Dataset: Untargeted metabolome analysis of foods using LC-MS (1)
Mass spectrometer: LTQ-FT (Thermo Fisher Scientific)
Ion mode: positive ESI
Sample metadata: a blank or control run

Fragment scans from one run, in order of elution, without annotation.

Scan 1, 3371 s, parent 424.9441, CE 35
M/Z & Relative intensity \\
169.046 & 0.104 \\
194.900 & 0.329 \\
293.317 & 0.288 \\
309.342 & 0.084 \\
327.310 & 1.000 \\
365.283 & 0.416 \\
401.211 & 0.505 \\
415.476 & 0.783 \\

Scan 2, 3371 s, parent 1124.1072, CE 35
M/Z & Relative intensity \\
562.358 & 0.442 \\
663.446 & 0.779 \\
673.749 & 0.909 \\
759.257 & 0.773 \\
892.178 & 0.345 \\
992.436 & 0.724 \\
1088.019 & 1.000 \\
1098.437 & 0.625 \\

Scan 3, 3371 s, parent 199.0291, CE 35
M/Z & Relative intensity \\
68.932 & 0.076 \\
82.975 & 0.116 \\
84.881 & 0.039 \\
94.939 & 0.119 \\
98.081 & 0.045 \\
100.015 & 0.089 \\
111.045 & 0.139 \\
120.957 & 0.077 \\
123.037 & 0.063 \\
135.030 & 0.138 \\
157.932 & 1.000 \\
159.081 & 0.034 \\
161.211 & 0.049 \\
163.149 & 0.168 \\
163.946 & 0.066 \\
180.085 & 0.074 \\
180.982 & 0.675 \\
182.174 & 0.065 \\

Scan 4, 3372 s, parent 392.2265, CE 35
M/Z & Relative intensity \\
136.841 & 0.087 \\
149.005 & 0.966 \\
150.047 & 0.695 \\
151.015 & 0.191 \\
165.104 & 0.090 \\
166.882 & 0.662 \\
167.853 & 0.092 \\
202.999 & 0.178 \\
207.157 & 0.080 \\
215.252 & 0.072 \\
255.135 & 0.075 \\
260.796 & 0.155 \\
278.747 & 0.400 \\
280.072 & 1.000 \\
334.272 & 0.110 \\
343.112 & 0.501 \\
350.279 & 0.192 \\
356.766 & 0.406 \\
363.833 & 0.080 \\
373.784 & 0.196 \\
374.437 & 0.365 \\
383.319 & 0.165 \\

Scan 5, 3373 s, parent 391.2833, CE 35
M/Z & Relative intensity \\
148.994 & 1.000 \\
150.003 & 0.226 \\
150.825 & 0.093 \\
158.966 & 0.056 \\
166.890 & 0.244 \\
168.010 & 0.109 \\
169.183 & 0.080 \\
251.092 & 0.054 \\
265.307 & 0.039 \\
275.142 & 0.059 \\
278.876 & 0.331 \\
280.086 & 0.484 \\
295.965 & 0.042 \\
325.123 & 0.236 \\
334.694 & 0.058 \\
343.400 & 0.153 \\
351.397 & 0.070 \\
356.913 & 0.109 \\
361.183 & 0.078 \\
374.310 & 0.194 \\
375.305 & 0.258 \\
377.717 & 0.080 \\

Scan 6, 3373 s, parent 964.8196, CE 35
M/Z & Relative intensity \\
854.957 & 0.789 \\
906.927 & 0.326 \\
930.570 & 1.000 \\

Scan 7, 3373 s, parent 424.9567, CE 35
M/Z & Relative intensity \\
134.909 & 0.298 \\
172.040 & 0.461 \\
237.117 & 0.215 \\
243.096 & 0.277 \\
262.070 & 0.142 \\
263.974 & 0.135 \\
299.198 & 0.160 \\
306.283 & 0.173 \\
307.956 & 0.555 \\
331.281 & 0.302 \\
352.044 & 0.135 \\
352.912 & 0.581 \\
368.024 & 0.135 \\
371.229 & 0.301 \\
384.033 & 0.666 \\
389.145 & 0.766 \\
396.003 & 0.375 \\
404.002 & 0.721 \\
404.802 & 0.536 \\
406.376 & 1.000 \\
407.205 & 0.799 \\
408.057 & 0.478 \\

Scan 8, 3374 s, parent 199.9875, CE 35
M/Z & Relative intensity \\
107.980 & 0.053 \\
158.988 & 1.000 \\
164.054 & 0.040 \\
169.129 & 0.038 \\
179.104 & 0.035 \\
182.103 & 0.074 \\

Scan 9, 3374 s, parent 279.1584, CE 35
M/Z & Relative intensity \\
148.839 & 0.067 \\
166.949 & 0.073 \\
185.225 & 0.035 \\
204.763 & 1.000 \\
261.297 & 0.122 \\

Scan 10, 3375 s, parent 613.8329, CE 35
M/Z & Relative intensity \\
467.937 & 0.612 \\
542.051 & 0.882 \\
558.749 & 1.000 \\
571.309 & 0.712 \\
578.201 & 0.728 \\

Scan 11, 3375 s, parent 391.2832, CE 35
M/Z & Relative intensity \\
149.054 & 1.000 \\
149.999 & 0.496 \\
150.811 & 0.085 \\
166.807 & 0.098 \\
167.815 & 0.339 \\
176.857 & 0.107 \\
178.923 & 0.118 \\
199.069 & 0.668 \\
206.793 & 0.078 \\
213.020 & 0.087 \\
221.122 & 0.865 \\
237.181 & 0.105 \\
241.816 & 0.267 \\
244.844 & 0.125 \\
258.935 & 0.131 \\
279.868 & 0.165 \\
315.322 & 0.163 \\
318.967 & 0.228 \\
335.290 & 0.279 \\
340.896 & 0.214 \\
356.869 & 0.892 \\
374.246 & 0.454 \\

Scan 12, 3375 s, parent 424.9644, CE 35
M/Z & Relative intensity \\
195.022 & 0.366 \\
331.254 & 0.133 \\
340.400 & 0.399 \\
365.265 & 0.391 \\
379.104 & 0.187 \\
388.964 & 0.068 \\
406.391 & 0.269 \\
407.258 & 0.566 \\
408.185 & 0.076 \\
411.385 & 1.000 \\

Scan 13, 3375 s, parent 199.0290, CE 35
M/Z & Relative intensity \\
81.049 & 0.160 \\
83.113 & 0.127 \\
83.934 & 0.058 \\
92.992 & 0.096 \\
95.020 & 0.119 \\
96.988 & 0.152 \\
97.995 & 0.073 \\
100.083 & 0.085 \\
107.016 & 0.290 \\
111.028 & 0.123 \\
114.057 & 0.092 \\
121.133 & 0.173 \\
124.849 & 0.077 \\
128.128 & 0.067 \\
135.047 & 0.130 \\
137.105 & 0.055 \\
139.113 & 0.091 \\
141.174 & 0.052 \\
155.064 & 0.073 \\
157.929 & 1.000 \\
163.116 & 0.162 \\
181.131 & 0.471 \\

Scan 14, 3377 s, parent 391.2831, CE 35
M/Z & Relative intensity \\
124.989 & 0.088 \\
142.872 & 0.060 \\
149.048 & 1.000 \\
150.068 & 0.245 \\
151.183 & 0.052 \\
154.950 & 0.081 \\
156.951 & 0.057 \\
166.984 & 0.289 \\
168.053 & 0.138 \\
168.994 & 0.056 \\
175.056 & 0.095 \\
180.021 & 0.058 \\
203.163 & 0.103 \\
231.057 & 0.102 \\
278.973 & 0.378 \\
280.067 & 0.287 \\
291.298 & 0.123 \\
311.198 & 0.079 \\
325.342 & 0.062 \\
342.719 & 0.120 \\
356.807 & 0.347 \\
364.817 & 0.057 \\

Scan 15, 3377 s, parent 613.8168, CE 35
M/Z & Relative intensity \\
234.207 & 0.936 \\
469.152 & 0.662 \\
485.920 & 0.493 \\
540.519 & 0.527 \\
570.744 & 0.166 \\
578.453 & 1.000 \\

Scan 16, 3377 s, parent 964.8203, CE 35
M/Z & Relative intensity \\
451.803 & 0.306 \\
885.916 & 1.000 \\
927.933 & 0.934 \\

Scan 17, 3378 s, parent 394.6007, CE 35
M/Z & Relative intensity \\
133.031 & 0.064 \\
163.096 & 0.211 \\
164.950 & 0.058 \\
168.909 & 0.119 \\
175.136 & 0.046 \\
201.061 & 0.077 \\
248.898 & 0.043 \\
260.056 & 0.043 \\
272.198 & 0.170 \\
295.165 & 0.183 \\
331.142 & 0.057 \\
334.227 & 0.223 \\
335.200 & 0.217 \\
335.987 & 0.087 \\
345.101 & 0.051 \\
349.912 & 0.121 \\
358.360 & 0.273 \\
359.285 & 0.365 \\
373.890 & 0.125 \\
376.208 & 0.500 \\
377.238 & 1.000 \\
385.150 & 0.133 \\

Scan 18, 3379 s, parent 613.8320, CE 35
M/Z & Relative intensity \\
441.072 & 0.490 \\
472.357 & 0.262 \\
572.148 & 0.788 \\
583.534 & 0.232 \\
596.277 & 1.000 \\

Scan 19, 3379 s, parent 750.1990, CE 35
M/Z & Relative intensity \\
622.207 & 1.000 \\
633.919 & 0.796 \\
664.498 & 0.432 \\
687.343 & 0.540 \\
706.475 & 0.909 \\
732.244 & 0.194 \\
741.816 & 0.199 \\

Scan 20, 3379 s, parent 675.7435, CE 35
M/Z & Relative intensity \\
296.978 & 0.282 \\
309.010 & 0.273 \\
466.403 & 0.901 \\
478.136 & 0.497 \\
489.014 & 0.379 \\
538.844 & 0.804 \\
613.071 & 0.675 \\
617.010 & 0.435 \\
627.800 & 1.000 \\
632.514 & 0.263 \\
645.160 & 0.694 \\
657.819 & 0.458 \\
661.755 & 0.301 \\

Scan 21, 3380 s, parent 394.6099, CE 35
M/Z & Relative intensity \\
169.047 & 0.195 \\
178.899 & 0.196 \\
180.978 & 0.167 \\
220.918 & 0.223 \\
223.173 & 0.156 \\
247.015 & 0.080 \\
285.343 & 0.083 \\
295.222 & 0.077 \\
331.853 & 0.164 \\
359.149 & 0.107 \\
362.864 & 0.120 \\
376.193 & 0.317 \\
377.230 & 1.000 \\

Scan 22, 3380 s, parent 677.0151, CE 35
M/Z & Relative intensity \\
511.576 & 0.266 \\
534.432 & 1.000 \\
608.998 & 0.394 \\
641.019 & 0.875 \\
658.828 & 0.327 \\

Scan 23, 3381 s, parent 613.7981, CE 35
M/Z & Relative intensity \\
296.939 & 0.334 \\
369.277 & 0.114 \\
417.170 & 0.276 \\
480.955 & 0.113 \\
487.653 & 0.073 \\
505.827 & 0.267 \\
511.459 & 0.301 \\
528.547 & 0.181 \\
595.249 & 0.327 \\
596.152 & 1.000 \\
605.328 & 0.238 \\

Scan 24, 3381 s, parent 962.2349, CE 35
M/Z & Relative intensity \\
728.808 & 0.196 \\
895.526 & 0.469 \\
929.143 & 0.292 \\
932.038 & 1.000 \\
943.942 & 0.352 \\

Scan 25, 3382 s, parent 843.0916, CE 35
M/Z & Relative intensity \\
361.189 & 0.296 \\
612.895 & 0.269 \\
695.812 & 0.218 \\
754.394 & 1.000 \\
776.986 & 0.260 \\
825.357 & 0.296 \\

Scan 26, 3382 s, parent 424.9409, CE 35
M/Z & Relative intensity \\
169.002 & 0.128 \\
223.099 & 0.113 \\
237.998 & 0.113 \\
251.207 & 0.384 \\
252.983 & 0.473 \\
263.323 & 0.342 \\
269.082 & 0.215 \\
305.313 & 0.156 \\
318.296 & 0.485 \\
323.154 & 0.240 \\
343.177 & 0.151 \\
349.309 & 0.447 \\
351.022 & 0.126 \\
356.259 & 0.138 \\
379.409 & 0.112 \\
393.201 & 0.240 \\
405.881 & 0.434 \\
407.135 & 1.000 \\

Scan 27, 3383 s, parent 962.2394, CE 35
M/Z & Relative intensity \\
544.055 & 0.107 \\
721.092 & 1.000 \\
877.866 & 0.790 \\
902.429 & 0.200 \\
915.782 & 0.150 \\

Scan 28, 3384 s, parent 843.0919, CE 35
M/Z & Relative intensity \\
778.799 & 1.000 \\
807.535 & 0.376 \\
824.599 & 0.472 \\

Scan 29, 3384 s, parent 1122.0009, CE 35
M/Z & Relative intensity \\
666.255 & 0.061 \\
666.968 & 0.050 \\
678.238 & 0.043 \\
765.862 & 0.069 \\
766.593 & 0.087 \\
778.169 & 0.074 \\
779.442 & 0.081 \\
790.281 & 0.066 \\
859.313 & 0.033 \\
878.061 & 0.115 \\
879.109 & 0.127 \\
890.064 & 0.420 \\
891.290 & 0.061 \\
990.014 & 1.000 \\
991.259 & 0.242 \\
1089.188 & 0.090 \\
1101.662 & 0.048 \\
1104.927 & 0.036 \\

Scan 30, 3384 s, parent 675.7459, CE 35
M/Z & Relative intensity \\
367.157 & 1.000 \\
559.513 & 0.716 \\
622.752 & 0.295 \\
657.244 & 0.818 \\
658.049 & 0.238 \\
667.243 & 0.187 \\
